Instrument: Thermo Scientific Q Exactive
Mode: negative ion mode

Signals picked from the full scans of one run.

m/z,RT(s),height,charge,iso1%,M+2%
561.974,853,1.8e5,-,-,-
594.962,853,1.0e5,-,-,-
664.983,853,7.9e5,-,-,-
198.975,853,5.7e5,-,-,-
450.979,853,4.9e5,-,-,-
594.989,853,4.3e5,-,-,-
680.956,853,4.0e5,-,-,-
268.041,853,3.6e5,-,-,-
350.044,853,3.4e5,-,-,-
443.995,853,2.4e5,-,-,-
514.047,853,2.2e5,-,-,-
545.974,853,2.0e5,-,-,-
224.999,853,1.2e5,-,-,-
740.976,853,1.1e5,-,-,-
614.986,854,6.1e5,-,-,-
353.149,854,6.1e5,-,-,-
762.961,854,4.2e5,-,-,-
612.009,854,3.4e5,-,-,-
432.046,854,3.3e5,-,-,-
815.016,854,1.1e5,-,-,-
142.996,855,8.7e5,-,-,-
918.979,855,4.7e5,1,19,-
627.976,855,3.6e5,-,-,-
282.975,855,3.4e5,-,-,-
307.997,855,2.7e5,-,-,-
635.990,855,2.5e5,-,-,-
787.987,855,2.4e5,2,51,-
694.006,855,2.3e5,-,-,-
676.963,855,2.2e5,-,-,-
602.975,855,2.0e5,-,-,-
140.009,855,2.0e5,-,-,-
493.993,856,5.9e5,1,37,-
778.990,856,5.0e5,-,-,-
750.980,856,3.7e5,-,-,-
705.985,856,3.5e5,2,83,-
668.976,856,3.4e5,-,-,-
586.973,856,3.1e5,-,-,-
828.988,856,3.0e5,-,-,-
844.963,856,3.0e5,-,-,-
201.020,856,2.8e5,-,-,-
495.173,856,2.7e5,-,-,-
717.964,856,2.0e5,-,-,-
140.798,856,1.9e5,-,-,-
910.990,856,1.3e5,-,-,-
869.990,856,1.1e5,-,-,-
577.175,856,1.0e5,-,-,-
447.062,857,6.3e5,-,-,-
425.081,857,5.4e5,-,-,-
141.965,857,5.3e5,-,-,-
182.013,857,5.0e5,-,-,-
709.979,857,3.9e5,-,-,-
623.981,857,3.8e5,-,-,-
735.007,857,3.0e5,-,-,-
200.972,857,2.4e5,-,-,-
429.023,857,2.1e5,-,-,-
832.982,857,2.1e5,-,-,-
616.997,857,2.1e5,-,-,-
140.910,857,2.0e5,-,-,-
665.984,857,1.9e5,-,-,-
675.027,857,1.6e5,-,-,-
860.993,857,1.3e5,-,-,-
593.022,857,1.1e5,-,-,-
650.012,858,6.5e5,1,52,-
273.001,858,3.7e5,-,-,-
283.028,858,3.2e5,-,-,-
191.020,858,2.3e5,-,-,-
791.980,858,2.1e5,-,-,-
203.032,858,2.1e5,-,-,-
841.096,860,7.7e5,1,39,-
294.984,860,4.3e5,-,-,-
585.040,860,3.7e5,-,-,-
667.042,860,2.5e5,-,-,-
626.041,860,2.3e5,-,-,-
292.003,860,1.9e5,-,-,-
505.988,861,6.2e5,-,-,-
544.038,861,5.6e5,-,-,-
861.962,861,3.4e5,-,-,-
259.022,861,3.1e5,-,-,-
160.962,861,3.0e5,-,-,-
149.055,861,2.8e5,-,-,-
532.016,861,2.2e5,-,-,-
576.998,861,2.1e5,-,-,-
78.936,861,1.3e5,-,-,-
756.541,861,1.2e5,-,-,-
363.985,861,1.2e5,-,-,-
631.955,862,8.5e5,-,-,-
544.940,862,7.6e5,-,-,-
713.958,862,7.5e5,-,-,-
439.022,862,6.4e5,-,-,-
398.021,862,5.7e5,-,-,-
520.481,862,5.1e5,-,-,-
284.962,862,5.1e5,-,-,-
194.946,862,4.7e5,-,-,-
480.023,862,4.1e5,-,-,-
923.098,862,4.0e5,-,-,-
573.017,862,3.8e5,-,-,-
521.024,862,3.5e5,-,-,-
276.949,862,3.5e5,-,-,-
562.026,862,3.4e5,-,-,-
812.930,862,3.1e5,-,-,-
263.475,862,2.9e5,-,-,-
212.090,862,2.7e5,-,-,-
697.955,862,2.5e5,-,-,-
551.492,862,2.3e5,-,-,-
506.985,862,1.5e5,-,-,-
258.912,862,1.5e5,-,-,-
305.858,862,1.2e5,-,-,-
320.913,864,8.5e5,-,-,-
566.922,864,7.7e5,-,-,-
708.946,864,5.8e5,-,-,-
570.987,864,5.3e5,-,-,-
96.939,864,5.0e5,-,-,-
591.949,864,4.3e5,-,-,-
730.928,864,3.8e5,-,-,-
540.459,864,3.5e5,-,-,-
561.481,864,3.4e5,-,-,-
795.960,864,2.9e5,-,-,-
856.895,864,2.8e5,-,-,-
178.895,864,2.7e5,-,-,-
655.020,864,2.7e5,-,-,-
790.949,864,2.6e5,-,-,-
588.945,864,2.3e5,-,-,-
265.074,864,2.2e5,-,-,-
547.944,864,1.5e5,-,-,-
440.872,864,1.1e5,-,-,-
626.944,865,6.3e5,-,-,-
752.910,865,6.1e5,-,-,-
809.481,865,4.6e5,-,-,-
98.974,865,4.3e5,-,-,-
358.953,865,3.7e5,-,-,-
128.004,865,3.0e5,-,-,-
602.484,865,2.8e5,-,-,-
834.912,865,2.6e5,-,-,-
220.899,865,2.5e5,-,-,-
550.626,865,1.9e5,-,-,-
902.962,865,1.8e5,-,-,-
480.969,865,1.5e5,-,-,-
157.011,865,1.3e5,-,-,-
938.896,865,1.2e5,-,-,-
621.961,866,7.9e5,-,-,-
632.993,866,7.5e5,-,-,-
648.924,866,4.2e5,-,-,-
774.893,866,3.9e5,-,-,-
521.969,866,3.9e5,-,-,-
632.454,866,3.3e5,-,-,-
754.944,866,2.9e5,-,-,-
238.910,866,2.8e5,-,-,-
283.109,866,2.6e5,-,-,-
643.485,866,2.5e5,-,-,-
509.946,866,2.5e5,-,-,-
674.455,866,1.5e5,-,-,-
692.889,866,1.4e5,-,-,-
80.963,866,1.1e5,-,-,-
498.956,868,8.5e5,-,-,-
539.957,868,8.5e5,-,-,-
580.959,868,8.3e5,-,-,-
562.971,868,6.6e5,-,-,-
645.474,868,5.2e5,-,-,-
457.954,868,3.5e5,-,-,-
424.981,868,3.2e5,-,-,-
623.968,868,3.1e5,-,-,-
804.987,868,2.9e5,-,-,-
612.973,868,2.7e5,-,-,-
203.032,868,1.4e5,-,-,-
976.935,868,1.1e5,-,-,-
662.962,869,4.8e5,-,-,-
856.977,869,4.0e5,-,-,-
343.982,869,4.0e5,-,-,-
366.965,869,3.8e5,-,-,-
227.087,869,3.7e5,-,-,-
144.024,869,3.6e5,-,-,-
674.496,869,3.2e5,-,-,-
894.934,869,3.0e5,-,-,-
563.012,869,2.8e5,-,-,-
918.947,869,2.7e5,-,-,-
808.943,869,1.6e5,-,-,-
763.986,869,1.4e5,-,-,-
123.048,869,1.1e5,-,-,-
82.003,870,5.8e5,-,-,-
755.956,870,4.8e5,-,-,-
604.474,870,3.8e5,-,-,-
633.953,870,3.3e5,-,-,-
722.942,870,1.1e5,-,-,-
280.978,872,8.7e5,-,-,-
715.497,872,8.4e5,-,-,-
808.980,872,6.8e5,-,-,-
673.953,872,5.0e5,-,-,-
820.962,872,3.6e5,-,-,-
814.017,872,3.3e5,1,41,-
816.966,872,3.0e5,-,-,-
576.998,872,3.0e5,-,-,-
703.963,872,2.6e5,-,-,-
828.988,872,1.3e5,-,-,-
97.346,872,1.2e5,-,-,-
582.980,872,1.0e5,-,-,-
767.979,873,8.6e5,-,-,-
533.991,873,6.8e5,-,-,-
611.973,873,6.5e5,-,-,-
509.988,873,4.9e5,-,-,-
592.493,873,3.9e5,-,-,-
887.030,873,3.5e5,-,-,-
97.026,873,3.0e5,-,-,-
140.009,873,2.4e5,-,-,-
651.010,874,3.4e5,-,-,-
779.959,874,3.4e5,-,-,-
844.962,874,3.0e5,-,-,-
857.969,874,1.4e5,-,-,-
87.045,874,1.3e5,-,-,-
849.981,876,5.6e5,2,65,-
140.909,876,1.9e5,-,-,-
472.003,876,1.2e5,-,-,-
469.352,877,8.4e5,-,-,-
895.016,877,6.8e5,-,-,-
444.984,877,6.1e5,-,-,-
122.985,877,4.6e5,-,-,-
286.991,877,4.1e5,-,-,-
221.030,877,3.9e5,-,-,-
681.982,877,1.5e5,-,-,-
838.083,878,8.2e5,-,-,-
838.501,878,6.1e5,-,-,-
715.958,878,5.5e5,-,-,-
977.019,878,3.6e5,-,-,-
768.981,878,1.4e5,-,-,-
141.074,880,5.9e5,-,-,-
570.091,880,4.6e5,-,-,-
727.478,880,3.8e5,-,-,-
920.084,881,5.4e5,-,-,-
138.020,881,2.9e5,-,-,-
860.995,881,2.8e5,-,-,-
961.964,881,2.7e5,-,-,-
488.088,881,2.6e5,-,-,-
764.026,881,2.0e5,-,-,-
185.076,881,1.3e5,-,-,-
113.993,881,1.2e5,-,-,-
591.991,882,7.9e5,-,-,-
756.498,882,4.6e5,-,-,-
633.494,882,3.5e5,-,-,-
126.905,882,2.7e5,-,-,-
728.020,884,5.5e5,-,-,-
846.029,884,3.3e5,-,-,-
836.947,884,3.2e5,-,-,-
928.030,884,2.8e5,-,-,-
686.977,884,1.7e5,-,-,-
244.113,884,1.5e5,-,-,-
890.981,885,5.3e5,-,-,-
757.044,885,5.2e5,-,-,-
780.502,885,4.9e5,-,-,-
768.480,885,3.8e5,-,-,-
776.007,885,2.4e5,-,-,-
699.000,885,1.6e5,-,-,-
905.010,886,4.5e5,-,-,-
785.515,886,4.0e5,-,-,-
307.997,886,3.9e5,-,-,-
196.994,886,3.2e5,-,-,-
633.552,886,2.7e5,-,-,-
961.003,888,3.8e5,-,-,-
209.999,888,3.0e5,-,-,-
972.981,888,2.1e5,-,-,-
374.004,889,3.1e5,-,-,-
203.033,889,1.6e5,-,-,-
201.020,889,1.5e5,-,-,-
226.027,889,1.3e5,-,-,-
97.026,889,1.3e5,-,-,-
118.051,889,1.1e5,-,-,-
209.004,890,8.6e5,-,-,-
120.020,890,2.7e5,-,-,-
861.963,890,2.0e5,-,-,-
969.032,890,1.3e5,-,-,-
821.503,892,4.6e5,-,-,-
621.008,892,2.7e5,-,-,-
469.364,894,5.1e5,-,-,-
668.977,894,1.5e5,-,-,-
140.967,896,8.6e5,-,-,-
635.014,896,4.6e5,-,-,-
739.500,897,6.5e5,-,-,-
933.027,897,5.5e5,-,-,-
633.494,897,3.0e5,-,-,-
124.001,898,6.5e5,-,-,-
554.039,898,5.8e5,-,-,-
608.989,898,3.3e5,-,-,-
972.982,898,2.4e5,-,-,-
987.011,898,1.7e5,-,-,-
570.987,898,1.5e5,-,-,-
550.613,900,6.8e5,-,-,-
632.520,900,4.7e5,-,-,-
791.980,900,4.2e5,-,-,-
714.420,900,3.0e5,-,-,-
717.014,900,1.8e5,-,-,-
844.962,900,1.7e5,-,-,-
962.550,900,1.6e5,-,-,-
944.507,901,3.7e5,-,-,-
675.040,901,3.2e5,-,-,-
586.975,901,1.4e5,-,-,-
703.011,901,6.8e5,-,-,-
920.000,901,5.8e5,2,82,-
633.537,901,4.7e5,-,-,-
839.546,901,3.2e5,-,-,-
171.139,901,3.1e5,-,-,-
576.998,901,3.0e5,-,-,-
141.124,901,2.9e5,-,-,-
528.985,901,1.9e5,-,-,-
429.023,901,1.6e5,-,-,-
105.038,902,8.4e5,-,-,-
97.026,902,1.3e5,-,-,-
85.595,902,1.2e5,-,-,-
921.047,902,7.7e5,-,-,-
662.009,902,5.1e5,-,-,-
932.484,902,1.4e5,-,-,-
551.449,902,7.6e5,-,-,-
374.004,902,3.4e5,-,-,-
768.484,902,3.0e5,-,-,-
949.020,902,1.7e5,-,-,-
621.007,902,1.7e5,-,-,-
129.055,902,1.3e5,-,-,-
537.016,903,7.1e5,-,-,-
563.012,903,4.1e5,-,-,-
879.503,903,3.8e5,-,-,-
715.647,903,3.0e5,-,-,-
908.519,903,1.5e5,-,-,-
504.995,903,1.3e5,-,-,-
390.294,903,1.2e5,-,-,-
586.999,903,1.1e5,-,-,-
701.022,903,4.3e5,-,-,-
961.504,903,2.6e5,-,-,-
826.015,903,7.3e5,-,-,-
931.982,903,3.5e5,-,-,-
225.994,903,3.5e5,-,-,-
662.511,903,3.0e5,-,-,-
690.993,903,2.9e5,-,-,-
121.014,903,1.6e5,-,-,-
714.428,904,3.0e5,-,-,-
750.978,904,1.6e5,-,-,-
892.026,904,5.5e5,-,-,-
390.034,904,7.7e5,-,-,-
926.967,904,3.1e5,-,-,-
839.546,904,1.8e5,-,-,-
118.041,904,1.7e5,-,-,-
388.278,904,1.4e5,-,-,-
554.012,904,1.3e5,-,-,-
744.012,904,7.3e5,-,-,-
944.006,904,6.5e5,-,-,-
619.019,904,5.8e5,-,-,-
862.505,904,4.0e5,-,-,-
798.545,904,3.4e5,-,-,-
764.027,904,1.3e5,-,-,-
781.004,904,1.3e5,-,-,-
986.009,905,8.6e5,-,-,-
785.013,905,7.7e5,-,-,-
973.527,905,7.7e5,2,66,-
659.001,905,4.0e5,-,-,-
226.027,905,3.1e5,-,-,-
699.001,905,1.7e5,-,-,-
305.855,905,1.5e5,-,-,-
728.521,905,1.3e5,-,-,-
867.017,905,6.4e5,2,61,-
510.024,905,6.0e5,-,-,-
657.496,905,5.7e5,-,-,-
903.505,905,4.8e5,-,-,-
739.500,905,4.6e5,-,-,-
944.508,905,3.4e5,-,-,-
221.030,905,2.8e5,-,-,-
621.007,905,2.7e5,-,-,-
826.515,905,4.0e5,-,-,-
990.020,905,1.4e5,-,-,-
838.502,906,6.1e5,-,-,-
797.501,906,4.1e5,-,-,-
880.547,906,3.4e5,-,-,-
201.020,906,3.0e5,-,-,-
242.965,906,1.5e5,-,-,-
551.447,906,7.3e5,-,-,-
633.545,906,4.5e5,-,-,-
686.477,906,3.5e5,-,-,-
155.032,906,3.2e5,-,-,-
850.483,906,3.1e5,-,-,-
786.015,906,3.0e5,-,-,-
292.011,906,1.2e5,-,-,-
949.019,906,4.3e5,-,-,-
472.003,906,3.3e5,-,-,-
608.989,906,3.3e5,-,-,-
138.020,906,2.4e5,-,-,-
577.548,906,1.4e5,-,-,-
741.004,907,3.8e5,-,-,-
687.020,907,6.0e5,-,-,-
604.514,907,6.0e5,2,49,-
851.025,907,5.9e5,-,-,-
908.018,907,4.2e5,2,70,-
905.009,907,3.0e5,-,-,-
691.186,907,3.0e5,-,-,-
282.975,907,2.9e5,-,-,-
810.023,907,7.1e5,-,-,-
563.012,907,4.6e5,-,-,-
897.498,907,4.0e5,-,-,-
364.978,907,3.5e5,-,-,-
714.432,907,2.0e5,-,-,-
961.965,907,1.8e5,-,-,-
769.524,907,1.6e5,-,-,-
82.003,908,5.8e5,-,-,-
920.503,908,2.0e5,-,-,-
717.014,908,1.6e5,-,-,-
472.036,908,6.4e5,-,-,-
